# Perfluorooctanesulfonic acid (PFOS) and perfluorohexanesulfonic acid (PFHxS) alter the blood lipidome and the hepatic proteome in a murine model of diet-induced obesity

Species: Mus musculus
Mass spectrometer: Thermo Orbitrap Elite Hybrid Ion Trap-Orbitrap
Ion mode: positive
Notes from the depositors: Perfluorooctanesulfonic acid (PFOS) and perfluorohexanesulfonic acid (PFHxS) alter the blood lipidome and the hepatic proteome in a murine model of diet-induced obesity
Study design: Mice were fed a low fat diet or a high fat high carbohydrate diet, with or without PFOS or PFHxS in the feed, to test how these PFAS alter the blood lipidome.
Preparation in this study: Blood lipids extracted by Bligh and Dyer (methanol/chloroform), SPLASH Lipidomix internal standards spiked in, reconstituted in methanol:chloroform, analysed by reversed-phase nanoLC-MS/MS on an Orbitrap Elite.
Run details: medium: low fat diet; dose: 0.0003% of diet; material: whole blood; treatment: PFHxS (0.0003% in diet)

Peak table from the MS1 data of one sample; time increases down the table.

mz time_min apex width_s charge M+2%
857.206 6.01 6.4e2 14 - -
758.222 6.06 6.8e2 23 - -
523.133 6.11 6.7e2 46 - -
391.284 6.13 1.4e3 80 - -
660.683 6.13 6.3e2 22 - -
808.631 6.18 8.2e2 38 - -
669.675 6.18 6.7e2 31 - -
855.207 6.22 1.5e3 35 - -
465.143 6.22 6.0e2 9 - -
743.193 6.22 6.0e2 11 - -
430.888 6.26 3.0e3 9 - -
432.885 6.26 2.4e3 9 - -
428.891 6.26 1.5e3 9 - -
584.698 6.26 1.4e3 45 - -
393.298 6.26 1.4e3 26 - -
434.883 6.26 1.1e3 12 - -
666.700 6.26 9.1e2 64 - -
590.714 6.29 1.3e3 109 - -
546.750 6.29 1.2e3 45 - -
448.783 6.29 8.3e2 15 - -
414.270 6.29 6.7e2 82 - -
562.716 6.31 9.3e2 46 - -
852.596 6.31 7.3e2 38 - -
568.733 6.34 1.3e3 43 - -
732.646 6.34 7.4e2 80 - -
533.761 6.34 6.2e2 12 - -
688.682 6.38 9.8e2 17 - -
682.665 6.43 6.4e2 20 - -
815.214 6.48 1.6e3 17 - -
675.692 6.48 6.9e2 91 - -
850.251 6.53 2.7e3 13 - -
868.560 6.60 7.9e2 67 - -
850.251 6.65 3.7e3 12 - -
686.200 6.67 6.2e2 27 - -
852.249 6.70 1.7e3 15 - -
726.629 6.76 1.1e3 25 - -
815.215 6.95 6.4e2 11 - -
578.741 7.08 7.5e2 14 - -
613.182 7.13 6.6e2 22 - -
524.769 7.35 6.3e2 21 - -
414.270 7.53 7.5e2 61 - -
392.288 7.53 6.7e2 32 - -
432.885 7.62 1.7e3 17 - -
428.891 7.62 1.5e3 7 - -
371.316 7.62 6.4e2 52 - -
357.073 7.70 7.4e2 21 - -
356.073 7.72 1.1e3 33 - -
430.888 7.76 1.9e3 25 - -
393.298 7.76 1.5e3 50 - -
431.092 7.88 6.7e2 23 - -
373.105 8.00 6.6e2 69 - -
431.068 8.05 6.2e2 28 - -
430.888 8.12 3.2e3 13 - -
432.885 8.12 2.8e3 17 - -
434.882 8.12 1.2e3 19 - -
452.870 8.12 7.1e2 13 - -
613.182 8.12 6.3e2 24 - -
686.201 8.27 6.9e2 11 - -
653.125 8.49 6.3e2 112 - -
521.848 8.58 6.1e2 14 - -
714.776 8.60 6.5e2 14 - -
669.736 8.65 6.5e2 16 - -
669.175 8.82 8.3e2 49 2 -
356.073 8.91 1.2e3 60 - -
357.049 8.91 6.2e2 36 - -
448.121 8.94 8.1e2 6 - -
613.182 8.96 7.6e2 6 - -
714.776 8.96 6.1e2 11 - -
418.995 8.96 6.0e2 52 - -
527.069 8.99 6.7e2 17 - -
521.848 8.99 6.3e2 8 - -
465.143 9.07 7.0e2 30 - -
578.741 9.07 6.0e2 19 - -
357.073 9.10 6.1e2 54 - -
543.118 9.12 6.2e2 46 - -
851.757 9.17 6.7e2 44 - -
449.114 9.22 1.3e3 34 - -
454.867 9.22 9.9e2 14 - -
432.885 9.24 2.8e3 17 - -
428.891 9.24 2.0e3 18 - -
452.870 9.24 1.2e3 12 - -
434.882 9.24 1.1e3 25 - -
708.820 9.24 8.1e2 82 - -
430.888 9.27 3.5e3 18 - -
400.985 9.27 7.1e2 47 - -
371.316 9.27 6.6e2 36 - -
373.105 9.30 7.0e2 49 - -
799.754 9.30 6.4e2 47 - -
357.049 9.33 6.3e2 38 - -
748.756 9.38 6.1e2 31 - -
929.772 9.40 7.5e2 34 - -
663.779 9.42 1.1e3 24 - -
566.828 9.42 7.6e2 51 - -
715.782 9.45 8.0e2 69 - -
447.099 9.45 7.1e2 52 - -
844.795 9.47 8.0e2 53 1 -
709.825 9.47 7.7e2 33 - -
787.781 9.47 7.4e2 76 - -
703.808 9.47 6.4e2 33 - -
742.800 9.50 7.1e2 37 - -
838.778 9.50 6.6e2 33 - -
974.754 9.50 6.4e2 52 - -
793.798 9.52 9.5e2 83 - -
651.806 9.52 8.3e2 68 - -
981.714 9.52 7.8e2 7 - -
521.848 9.52 7.2e2 27 - -
760.822 9.52 6.6e2 60 - -
800.759 9.52 6.0e2 13 - -
714.776 9.55 6.5e2 25 - -
566.889 9.55 6.4e2 10 - -
365.105 9.57 2.2e3 259 - -
1053.774 9.57 6.1e2 6 - -
657.823 9.66 9.9e2 66 - -
974.813 9.74 6.3e2 47 - -
929.773 9.78 7.2e2 27 - -
436.870 9.92 6.3e2 12 - -
702.803 9.94 7.4e2 78 - -
917.800 9.94 5.9e2 32 - -
845.799 9.99 7.4e2 15 - -
923.817 10.01 8.2e2 107 - -
1059.792 10.01 6.0e2 9 - -
432.885 10.10 2.4e3 7 - -
754.805 10.17 6.3e2 43 - -
645.849 10.19 6.4e2 55 - -
968.797 10.22 6.1e2 13 - -
430.888 10.29 3.3e3 7 - -
432.885 10.29 2.3e3 7 - -
434.882 10.29 1.5e3 6 - -
572.845 10.29 9.9e2 55 - -
454.867 10.29 9.5e2 21 - -
452.870 10.29 8.9e2 10 - -
736.843 10.31 6.7e2 19 - -
702.864 10.31 6.4e2 80 - -
543.118 10.36 6.4e2 9 - -
447.099 10.36 6.2e2 27 - -
371.316 10.41 6.2e2 25 - -
686.201 10.41 6.1e2 39 - -
793.798 10.43 8.6e2 39 - -
394.083 10.55 6.1e2 25 - -
832.822 10.59 6.7e2 139 - -
400.985 10.69 7.0e2 49 - -
357.049 10.71 6.4e2 41 - -
432.885 10.78 1.3e3 36 - -
651.866 10.78 8.5e2 22 - -
844.795 10.81 7.1e2 22 - -
515.891 10.81 6.9e2 23 - -
521.848 10.81 6.4e2 57 - -
566.888 10.81 6.2e2 22 - -
702.864 10.87 6.2e2 94 - -
356.074 10.96 9.9e2 112 - -
686.201 11.11 6.2e2 60 - -
708.820 11.23 7.0e2 52 - -
1053.775 11.30 6.4e2 17 - -
394.083 11.50 6.8e2 21 - -
430.888 11.71 5.5e3 9 - -
452.870 11.71 1.9e3 10 - -
454.867 11.71 1.4e3 10 - -
432.885 11.73 3.8e3 7 - -
428.891 11.73 2.3e3 9 - -
434.882 11.73 1.7e3 10 - -
400.985 11.73 6.8e2 56 - -
793.798 11.83 6.6e2 19 - -
736.843 11.97 6.2e2 95 - -
431.092 12.00 6.6e2 75 - -
832.822 12.04 7.1e2 20 - -
432.885 12.07 3.9e3 9 - -
430.888 12.07 3.8e3 18 - -
434.883 12.07 1.5e3 7 - -
452.870 12.07 1.1e3 14 - -
391.284 12.09 1.3e3 56 - -
433.083 12.15 7.0e2 28 - -
686.201 12.20 7.1e2 43 - -
393.298 12.23 1.9e3 31 1 -
414.270 12.23 1.3e3 28 - -
758.222 12.25 6.6e2 37 - -
371.316 12.27 8.5e2 39 - -
917.799 12.27 6.1e2 34 - -
356.073 12.30 1.1e3 34 - -
358.066 12.47 6.9e2 39 - -
572.845 12.47 6.8e2 18 - -
507.084 12.52 9.8e2 34 - -
793.798 12.52 6.1e2 42 - -
447.100 12.54 6.4e2 56 - -
781.824 12.57 7.4e2 88 - -
441.298 12.62 6.4e2 73 - -
431.068 12.67 7.1e2 57 - -
653.125 12.69 8.1e2 62 - -
974.813 12.69 7.1e2 16 - -
872.817 13.20 6.9e2 28 - -
758.222 13.29 6.3e2 38 - -
917.799 13.29 6.1e2 12 - -
657.823 13.34 6.8e2 37 - -
428.891 13.42 1.9e3 9 - -
430.888 13.44 2.5e3 9 - -
432.885 13.44 2.4e3 7 - -
434.883 13.44 1.2e3 9 - -
564.075 13.44 6.7e2 49 - -
974.813 13.44 6.1e2 25 - -
793.798 13.51 6.1e2 10 - -
428.891 13.61 1.9e3 7 - -
434.882 13.61 1.1e3 10 - -
454.867 13.61 8.7e2 12 - -
579.124 13.61 8.7e2 52 - -
373.081 13.63 8.1e2 34 - -
523.133 13.63 7.8e2 69 - -
400.985 13.63 7.1e2 34 - -
741.195 13.76 1.2e3 20 - -
425.287 13.76 6.7e2 17 - -
651.145 13.78 1.2e3 11 1 -
668.177 13.78 1.2e3 71 - -
736.843 13.80 7.8e2 92 - -
374.097 13.83 7.2e2 28 - -
515.891 13.85 7.6e2 65 - -
742.196 13.85 6.1e2 40 - -
441.298 13.94 6.0e2 50 - -
430.888 13.96 3.3e3 8 - -
432.885 13.96 2.8e3 8 - -
543.118 13.96 7.9e2 52 - -
923.816 14.13 8.2e2 70 - -
917.799 14.32 6.4e2 29 - -
430.888 14.39 3.2e3 11 - -
432.885 14.39 2.0e3 11 - -
428.891 14.39 1.4e3 11 - -
454.867 14.39 1.3e3 6 - -
434.882 14.39 1.2e3 9 - -
452.870 14.39 1.0e3 9 - -
433.083 14.39 6.9e2 14 - -
917.799 14.92 7.1e2 34 - -
669.174 14.95 6.7e2 33 - -
872.818 14.95 6.3e2 20 - -
430.888 14.99 5.9e3 9 - -
432.885 14.99 5.3e3 9 - -
428.891 14.99 3.0e3 9 - -
452.870 14.99 3.0e3 9 - -
434.882 14.99 2.0e3 9 - -
454.867 14.99 1.9e3 12 - -
450.873 14.99 1.3e3 6 - -
441.298 14.99 7.2e2 16 - -
543.118 15.04 9.0e2 13 - -
523.133 15.04 7.1e2 15 - -
507.084 15.12 6.9e2 72 - -
507.102 15.12 6.0e2 17 - -
686.201 15.25 7.5e2 94 - -
651.866 15.32 9.4e2 48 - -
430.888 15.35 3.9e3 9 - -
432.885 15.35 3.1e3 9 - -
428.891 15.35 1.7e3 11 - -
454.867 15.35 8.0e2 12 - -
923.816 15.50 7.3e2 105 - -
736.843 15.52 7.6e2 50 - -
974.813 15.57 7.0e2 69 - -
432.885 15.60 4.5e3 4 - -
434.883 15.60 1.9e3 7 - -
430.888 15.62 4.8e3 6 - -
428.891 15.62 2.6e3 6 - -
872.818 15.64 6.7e2 82 - -
917.799 15.69 7.4e2 43 - -
447.099 15.69 6.3e2 64 - -
430.888 15.96 2.8e3 9 - -
432.885 15.96 2.4e3 7 - -
452.870 15.96 1.0e3 15 - -
452.870 16.39 1.3e3 10 - -
454.867 16.39 1.3e3 4 - -
450.873 16.42 8.1e2 6 - -
509.874 16.44 7.1e2 26 - -
431.092 16.44 6.8e2 69 - -
923.816 16.51 8.9e2 22 - -
374.098 16.51 7.3e2 91 - -
424.897 16.66 6.8e2 18 - -
434.882 16.68 2.0e3 29 - -
452.870 16.68 1.6e3 22 - -
430.888 16.70 5.2e3 13 - -
432.885 16.70 4.0e3 23 - -
428.891 16.70 2.3e3 12 - -
454.867 16.70 1.0e3 21 - -
527.069 16.70 6.2e2 37 - -
968.796 16.83 6.8e2 93 - -
356.074 16.85 1.3e3 27 - -
872.818 16.85 7.9e2 11 - -
974.814 16.85 6.5e2 50 - -
441.298 16.88 7.0e2 23 - -
371.316 16.92 6.2e2 20 - -
491.053 16.98 1.0e3 83 - -
431.068 17.01 7.4e2 9 - -
425.288 17.01 6.1e2 28 - -
509.874 17.06 7.5e2 22 - -
564.074 17.06 6.1e2 24 - -
709.825 17.08 6.2e2 18 - -
573.850 17.08 6.2e2 10 - -
433.083 17.10 6.2e2 65 - -
507.084 17.15 6.8e2 89 - -
358.066 17.15 6.4e2 147 - -
452.871 17.20 1.1e3 7 - -
454.867 17.20 1.1e3 12 - -
669.174 17.23 8.3e2 58 - -
742.196 17.23 6.8e2 63 - -
393.083 17.35 1.0e3 83 - -
730.827 17.35 8.1e2 92 - -
389.178 17.42 1.1e3 12 - -
371.316 17.42 7.7e2 21 - -
560.872 17.49 1.5e3 148 - -
696.846 17.49 1.4e3 128 - -
781.824 17.53 1.1e3 144 - -
566.889 17.60 1.1e3 157 - -
968.796 17.62 7.0e2 70 - -
350.187 17.65 9.0e2 7 - -
832.821 17.65 8.9e2 72 - -
702.863 17.72 1.1e3 43 - -
736.843 17.78 1.0e3 77 - -
866.802 18.00 6.3e2 29 - -
430.914 18.02 1.3e3 135 - -
838.838 18.05 1.1e3 113 - -
730.827 18.05 7.1e2 47 - -
363.163 18.07 1.3e3 9 - -
533.191 18.11 6.1e2 97 - -
600.869 18.11 6.0e2 9 - -
787.841 18.20 1.3e3 92 - -
758.222 18.25 7.1e2 178 - -
373.081 18.29 6.8e2 50 - -
357.049 18.31 6.4e2 17 - -
431.068 18.31 6.0e2 22 - -
452.881 18.34 1.6e3 46 - -
425.215 18.36 6.2e2 8 - -
470.099 18.39 6.3e2 33 - -
515.891 18.43 1.1e3 76 - -
400.985 18.43 6.8e2 46 - -
600.868 18.46 6.4e2 18 - -
759.222 18.48 7.0e2 11 - -
645.849 18.52 1.2e3 56 - -
433.204 18.54 3.0e3 11 1 -
411.223 18.54 1.4e3 11 - -
459.172 18.54 6.0e2 14 - -
596.132 18.59 6.0e2 32 - -
374.097 18.62 7.8e2 17 - -
441.298 18.62 6.9e2 42 - -
394.301 18.62 6.0e2 27 - -
371.316 18.64 9.8e2 7 - -
430.888 18.67 3.3e3 10 - -
432.885 18.67 3.1e3 6 - -
428.891 18.67 2.1e3 6 - -
434.882 18.67 1.5e3 9 - -
393.210 18.71 6.9e3 9 1 -
371.228 18.71 4.9e3 9 1 -
388.254 18.71 4.1e3 9 - -
447.100 18.74 6.9e2 55 - -
686.201 18.79 8.2e2 84 - -
401.215 18.81 7.0e2 9 - -
392.288 18.81 6.3e2 14 - -
454.868 18.87 7.0e2 11 - -
531.892 18.92 9.3e2 133 - -
632.870 18.94 7.4e2 23 - -
358.066 18.97 6.8e2 71 - -
689.834 18.99 6.4e2 25 - -
428.891 19.10 1.4e3 6 - -
452.870 19.10 1.0e3 10 - -
407.189 19.13 8.2e2 17 - -
746.828 19.13 6.7e2 36 - -
752.845 19.13 6.3e2 50 - -
667.867 19.20 7.6e2 41 - -
433.204 19.20 6.0e2 7 - -
742.196 19.22 6.0e2 31 - -
434.882 19.31 7.6e2 26 - -
581.873 19.36 7.0e2 118 - -
797.825 19.43 7.0e2 58 - -
888.819 19.43 6.4e2 34 - -
477.231 19.50 3.9e3 13 1 -
455.249 19.50 1.9e3 14 1 -
472.275 19.50 1.9e3 12 1 -
432.280 19.66 5.8e3 9 1 -
437.236 19.66 5.2e3 9 1 -
415.254 19.66 4.2e3 11 1 -
430.888 19.73 3.6e3 6 - -
432.885 19.73 2.4e3 6 - -
434.883 19.73 1.1e3 10 - -
669.174 19.73 8.3e2 29 - -
616.869 19.73 7.1e2 75 - -
702.863 19.76 7.5e2 11 - -
400.985 19.76 7.0e2 40 - -
447.123 19.84 1.5e3 67 - -
742.196 19.89 6.4e2 36 - -
393.298 19.92 2.3e3 39 - -
373.080 19.94 8.2e2 20 - -
480.895 19.94 6.6e2 59 - -
414.270 19.99 1.3e3 31 - -
447.099 20.01 9.7e2 11 - -
920.858 20.01 8.3e2 11 2 -
446.259 20.01 7.5e2 10 - -
451.215 20.05 1.1e3 7 - -
550.218 20.05 6.4e2 37 - -
605.338 20.07 7.0e2 14 - -
640.284 20.10 6.0e2 10 - -
477.231 20.12 6.7e2 21 - -
533.191 20.12 6.0e2 43 - -
455.249 20.15 6.7e2 11 - -
787.841 20.15 6.2e2 30 - -
430.888 20.17 3.6e3 19 - -
432.885 20.17 3.2e3 18 - -
428.891 20.17 2.0e3 19 - -
434.882 20.17 1.5e3 18 - -
454.867 20.17 1.0e3 15 - -
